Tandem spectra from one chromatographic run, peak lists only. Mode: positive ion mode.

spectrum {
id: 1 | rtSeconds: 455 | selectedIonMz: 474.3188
89.061/4, 155.096/4, 188.100/4,
353.769/4, 357.224/4, 367.225/4,
455.348/4, 471.368/9, 472.385/4,
474.319/100
}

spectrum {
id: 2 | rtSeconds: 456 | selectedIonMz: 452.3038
89.062/9, 102.067/7, 111.077/10,
133.085/16, 169.097/7, 177.107/8,
261.064/9, 387.308/10, 407.430/7,
452.306/100
}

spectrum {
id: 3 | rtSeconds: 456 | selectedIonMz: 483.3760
85.100/8, 97.099/7, 189.113/6,
217.083/6, 276.153/6, 313.289/11,
434.996/8, 481.355/77, 481.826/13,
483.383/100
}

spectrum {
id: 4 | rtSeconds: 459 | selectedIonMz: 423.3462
81.072/18, 109.093/9, 151.113/12,
171.108/8, 199.146/7, 229.105/8,
263.161/7, 280.207/10, 389.191/10,
423.347/100
}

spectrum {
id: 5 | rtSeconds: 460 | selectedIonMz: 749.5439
86.099/2, 188.100/2, 232.103/2,
390.320/2, 729.465/2, 729.822/2,
730.132/2, 745.591/2, 747.473/3,
749.538/100
}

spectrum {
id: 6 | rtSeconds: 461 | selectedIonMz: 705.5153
159.021/1, 177.112/1, 184.093/1,
291.202/1, 546.843/2, 701.473/1,
701.970/1, 703.429/2, 703.490/2,
705.512/100
}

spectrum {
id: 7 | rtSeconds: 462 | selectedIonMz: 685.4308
89.058/15, 133.083/18, 177.110/15,
313.324/7, 341.904/6, 594.607/11,
678.435/12, 682.470/7, 683.523/6,
685.432/100
}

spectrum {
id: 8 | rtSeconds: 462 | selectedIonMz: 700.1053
269.274/20, 323.841/19, 333.197/19,
367.886/20, 642.390/18, 648.325/18,
684.087/17, 698.096/20, 698.456/43,
700.102/100
}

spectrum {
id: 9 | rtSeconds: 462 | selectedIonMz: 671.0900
89.063/9, 177.121/12, 188.110/9,
401.165/7, 593.317/7, 641.612/9,
669.097/8, 669.421/15, 669.469/11,
671.084/100
}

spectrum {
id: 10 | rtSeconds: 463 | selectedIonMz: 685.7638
89.061/12, 124.083/8, 155.098/10,
266.196/8, 639.380/10, 670.748/14,
683.538/13, 683.780/11, 683.826/8,
685.760/100
}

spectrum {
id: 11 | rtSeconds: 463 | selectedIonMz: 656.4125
111.077/8, 117.088/5, 177.113/11,
471.261/6, 600.970/7, 639.500/6,
654.417/9, 654.451/7, 654.765/7,
656.412/100
}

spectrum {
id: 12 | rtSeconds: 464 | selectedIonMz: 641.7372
89.059/9, 124.081/10, 133.084/18,
221.137/11, 296.251/7, 415.254/9,
440.155/6, 639.498/15, 639.740/7,
641.739/100
}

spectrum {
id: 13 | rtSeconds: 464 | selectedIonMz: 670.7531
89.059/12, 99.041/8, 133.090/7,
246.225/8, 254.141/8, 279.836/11,
402.775/8, 669.089/9, 669.115/8,
670.754/100
}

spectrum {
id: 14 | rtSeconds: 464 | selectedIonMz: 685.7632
133.086/17, 187.073/12, 221.137/10,
323.849/10, 353.278/12, 543.594/12,
641.734/15, 683.788/19, 684.126/13,
685.766/100
}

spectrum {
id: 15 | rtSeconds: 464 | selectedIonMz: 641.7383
89.062/3, 133.089/3, 177.117/6,
265.144/3, 333.192/3, 342.199/3,
378.921/5, 639.752/5, 640.078/6,
641.735/100
}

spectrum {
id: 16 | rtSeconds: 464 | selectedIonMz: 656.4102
139.077/4, 144.086/4, 216.084/3,
257.047/3, 452.111/4, 465.272/4,
649.082/4, 654.424/7, 654.755/14,
656.413/100
}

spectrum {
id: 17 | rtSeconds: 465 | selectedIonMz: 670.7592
166.087/9, 240.913/8, 251.010/8,
353.280/8, 571.396/8, 627.049/10,
627.403/9, 656.756/7, 663.425/14,
670.756/100
}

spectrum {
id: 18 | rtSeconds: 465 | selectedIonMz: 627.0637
89.061/8, 102.067/5, 177.107/7,
188.103/5, 213.790/6, 624.043/8,
624.435/5, 625.066/10, 625.405/15,
627.060/100
}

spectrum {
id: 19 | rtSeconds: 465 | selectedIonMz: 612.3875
89.059/6, 124.083/5, 133.087/14,
166.089/8, 177.111/12, 188.101/8,
336.263/7, 377.209/5, 610.405/10,
612.385/100
}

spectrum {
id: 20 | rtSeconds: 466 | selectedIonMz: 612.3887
117.089/4, 166.090/4, 199.121/4,
210.115/5, 377.215/4, 604.730/4,
605.060/8, 605.397/3, 610.544/3,
612.384/100
}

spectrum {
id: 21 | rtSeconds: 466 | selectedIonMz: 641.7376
188.100/6, 254.140/5, 582.711/5,
597.710/5, 627.068/6, 634.046/4,
634.427/5, 639.751/6, 640.087/9,
641.741/100
}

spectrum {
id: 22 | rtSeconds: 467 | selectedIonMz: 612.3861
89.060/3, 133.090/3, 144.073/2,
177.113/4, 254.142/2, 309.171/3,
499.361/2, 610.398/5, 610.731/4,
612.387/100
}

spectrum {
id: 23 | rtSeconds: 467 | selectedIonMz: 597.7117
89.056/5, 133.086/8, 188.103/11,
223.120/4, 254.137/5, 298.167/4,
402.306/5, 577.493/3, 596.058/4,
597.710/100
}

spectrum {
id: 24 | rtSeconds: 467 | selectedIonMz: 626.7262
133.088/9, 229.923/4, 247.938/5,
265.138/5, 393.972/4, 464.274/4,
477.007/6, 623.034/27, 624.032/28,
626.729/100
}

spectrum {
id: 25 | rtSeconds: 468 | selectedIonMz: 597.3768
89.059/7, 144.077/6, 166.091/4,
177.114/4, 188.104/7, 336.261/2,
349.232/3, 590.378/3, 595.718/4,
597.376/100
}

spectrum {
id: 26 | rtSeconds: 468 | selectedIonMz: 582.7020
89.059/4, 102.068/4, 133.085/5,
166.088/4, 177.110/3, 199.127/3,
210.117/6, 276.163/3, 576.057/3,
582.701/100
}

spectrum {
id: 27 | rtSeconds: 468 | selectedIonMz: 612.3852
133.079/2, 177.106/4, 188.106/3,
245.139/2, 253.301/2, 254.143/2,
343.961/2, 610.405/7, 610.728/5,
612.384/100
}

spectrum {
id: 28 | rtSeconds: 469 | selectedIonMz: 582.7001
89.059/7, 133.085/6, 166.090/3,
177.111/3, 188.099/3, 221.141/3,
254.142/3, 575.711/3, 581.046/6,
582.701/100
}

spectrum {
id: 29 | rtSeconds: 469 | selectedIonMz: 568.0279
89.058/4, 124.081/6, 159.097/3,
166.089/8, 177.110/7, 188.102/3,
221.138/3, 232.133/5, 560.700/4,
568.025/100
}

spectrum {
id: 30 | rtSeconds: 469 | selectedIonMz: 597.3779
133.086/6, 139.018/3, 140.031/3,
167.096/6, 217.083/3, 375.174/4,
498.969/3, 582.103/3, 595.726/5,
597.378/100
}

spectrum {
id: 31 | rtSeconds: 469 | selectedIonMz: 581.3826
89.060/67, 124.081/41, 146.095/32,
166.089/49, 189.109/57, 210.115/64,
232.131/100, 305.204/28, 471.331/29,
575.370/65
}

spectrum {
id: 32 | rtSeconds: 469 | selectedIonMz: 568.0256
89.061/4, 102.069/3, 117.090/2,
133.084/4, 144.076/2, 166.090/3,
243.147/2, 314.242/2, 566.369/2,
568.026/100
}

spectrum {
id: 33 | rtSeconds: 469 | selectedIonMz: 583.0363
89.060/6, 133.087/3, 166.083/3,
177.110/4, 178.111/3, 232.130/6,
265.162/3, 576.044/4, 580.705/3,
583.035/100
}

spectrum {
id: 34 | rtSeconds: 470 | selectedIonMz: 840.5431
89.058/4, 155.102/3, 166.094/4,
221.141/4, 287.684/3, 836.600/24,
837.578/20, 838.060/9, 838.570/21,
840.542/100
}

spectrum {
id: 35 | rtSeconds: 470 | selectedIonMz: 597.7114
89.061/10, 133.082/6, 144.079/5,
188.107/9, 333.187/4, 506.290/3,
545.377/5, 595.501/3, 595.714/5,
597.708/100
}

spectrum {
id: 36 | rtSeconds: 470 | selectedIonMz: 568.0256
87.043/4, 133.088/7, 146.095/5,
155.107/4, 166.089/7, 188.093/4,
232.132/3, 561.041/5, 566.382/5,
568.026/100
}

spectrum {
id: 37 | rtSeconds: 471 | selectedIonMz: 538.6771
85.103/3, 89.061/2, 99.116/3,
133.089/7, 144.073/4, 177.116/2,
232.129/3, 535.362/3, 537.013/5,
538.675/100
}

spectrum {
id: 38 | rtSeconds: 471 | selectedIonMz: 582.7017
89.061/7, 133.086/4, 162.053/3,
166.087/6, 210.122/4, 232.123/5,
380.272/4, 491.273/4, 581.036/4,
582.700/100
}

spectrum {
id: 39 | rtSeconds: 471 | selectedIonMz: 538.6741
89.059/3, 133.082/3, 141.162/1,
166.092/2, 177.113/2, 188.107/3,
323.847/1, 536.669/1, 536.995/2,
538.675/100
}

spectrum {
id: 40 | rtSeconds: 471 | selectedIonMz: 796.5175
131.068/2, 133.086/5, 232.123/2,
535.463/2, 792.549/13, 793.499/2,
793.555/8, 794.033/8, 794.550/10,
796.518/100
}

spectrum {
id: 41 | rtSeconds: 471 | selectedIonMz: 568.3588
117.091/6, 206.775/4, 210.114/8,
309.202/3, 427.213/4, 502.303/3,
524.331/6, 560.693/6, 566.369/4,
568.359/100
}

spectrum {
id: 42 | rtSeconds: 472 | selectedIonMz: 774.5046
89.061/1, 133.084/2, 199.122/1,
221.140/2, 243.147/1, 265.163/2,
311.290/1, 772.020/6, 772.526/8,
774.504/100
}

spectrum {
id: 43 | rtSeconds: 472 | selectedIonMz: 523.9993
89.060/4, 107.070/2, 124.079/3,
144.076/5, 177.113/2, 199.124/3,
508.140/3, 521.381/2, 522.350/3,
524.001/100
}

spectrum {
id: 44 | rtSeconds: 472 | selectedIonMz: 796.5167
89.061/2, 133.086/3, 177.114/3,
199.128/3, 221.142/3, 792.550/16,
793.557/10, 794.039/14, 794.539/14,
796.516/100
}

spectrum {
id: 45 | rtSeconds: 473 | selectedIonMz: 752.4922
133.084/3, 177.114/1, 199.124/2,
221.142/2, 243.149/1, 748.529/6,
749.531/5, 750.017/8, 750.514/9,
752.490/100
}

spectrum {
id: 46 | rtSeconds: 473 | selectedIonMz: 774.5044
89.058/1, 133.085/1, 177.114/1,
265.164/2, 377.211/1, 763.516/1,
764.387/1, 772.023/11, 772.530/9,
774.503/100
}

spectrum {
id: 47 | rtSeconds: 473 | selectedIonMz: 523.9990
89.060/5, 99.118/3, 133.087/5,
154.083/3, 166.091/4, 193.121/3,
201.112/3, 265.156/3, 522.328/4,
523.999/100
}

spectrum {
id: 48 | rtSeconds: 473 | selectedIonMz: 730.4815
80.055/3, 89.060/7, 133.086/8,
177.111/5, 221.141/2, 297.313/2,
341.347/2, 727.996/8, 728.499/5,
730.475/100
}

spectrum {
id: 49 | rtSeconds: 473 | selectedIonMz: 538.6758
80.054/4, 89.060/5, 133.087/3,
144.073/2, 177.117/3, 281.293/2,
478.437/2, 525.292/2, 531.335/2,
538.673/100
}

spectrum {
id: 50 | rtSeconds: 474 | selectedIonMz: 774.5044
89.058/1, 133.090/2, 177.109/3,
199.128/1, 221.142/2, 648.390/1,
764.026/1, 772.024/10, 772.519/5,
774.503/100
}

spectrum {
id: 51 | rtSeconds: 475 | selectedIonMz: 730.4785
89.058/1, 133.085/2, 177.111/2,
243.151/1, 265.163/1, 604.366/1,
719.487/1, 727.999/9, 728.506/8,
730.476/100
}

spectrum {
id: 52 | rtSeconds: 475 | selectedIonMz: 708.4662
89.062/2, 133.087/4, 177.113/5,
221.139/2, 697.970/2, 704.506/3,
705.505/5, 705.988/7, 706.489/5,
708.464/100
}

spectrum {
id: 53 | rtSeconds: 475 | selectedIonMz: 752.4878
89.057/2, 133.084/3, 144.080/2,
177.110/2, 222.144/1, 748.519/6,
749.537/5, 750.009/8, 750.522/6,
752.489/100
}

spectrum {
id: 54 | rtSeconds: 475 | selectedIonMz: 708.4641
89.061/1, 133.087/2, 177.110/1,
221.141/2, 697.478/1, 704.505/2,
705.501/2, 705.983/9, 706.490/6,
708.463/100
}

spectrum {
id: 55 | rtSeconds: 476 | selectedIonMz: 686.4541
89.058/2, 133.086/3, 155.098/2,
177.110/2, 221.138/2, 243.153/2,
675.461/2, 683.971/7, 684.466/5,
686.449/100
}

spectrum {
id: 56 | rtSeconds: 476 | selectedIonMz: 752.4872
89.060/1, 133.088/3, 358.266/2,
687.454/2, 748.533/5, 749.507/2,
749.553/2, 750.015/7, 750.518/6,
752.490/100
}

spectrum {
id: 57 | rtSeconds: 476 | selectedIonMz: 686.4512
89.058/2, 133.083/2, 177.113/1,
199.126/2, 221.134/2, 265.163/1,
675.451/1, 683.972/6, 684.475/4,
686.451/100
}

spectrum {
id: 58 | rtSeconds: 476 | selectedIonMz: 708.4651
89.061/3, 133.087/2, 177.113/2,
221.140/2, 697.968/2, 704.499/2,
705.507/3, 705.986/5, 706.489/5,
708.463/100
}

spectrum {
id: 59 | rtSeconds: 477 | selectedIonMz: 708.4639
89.059/2, 133.084/1, 177.110/2,
199.129/2, 221.138/2, 704.501/2,
705.501/2, 705.986/7, 706.494/4,
708.464/100
}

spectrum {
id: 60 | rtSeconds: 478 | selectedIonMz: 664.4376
89.060/2, 133.087/2, 177.112/2,
199.125/2, 653.445/1, 653.946/1,
661.477/2, 661.961/7, 662.463/4,
664.437/100
}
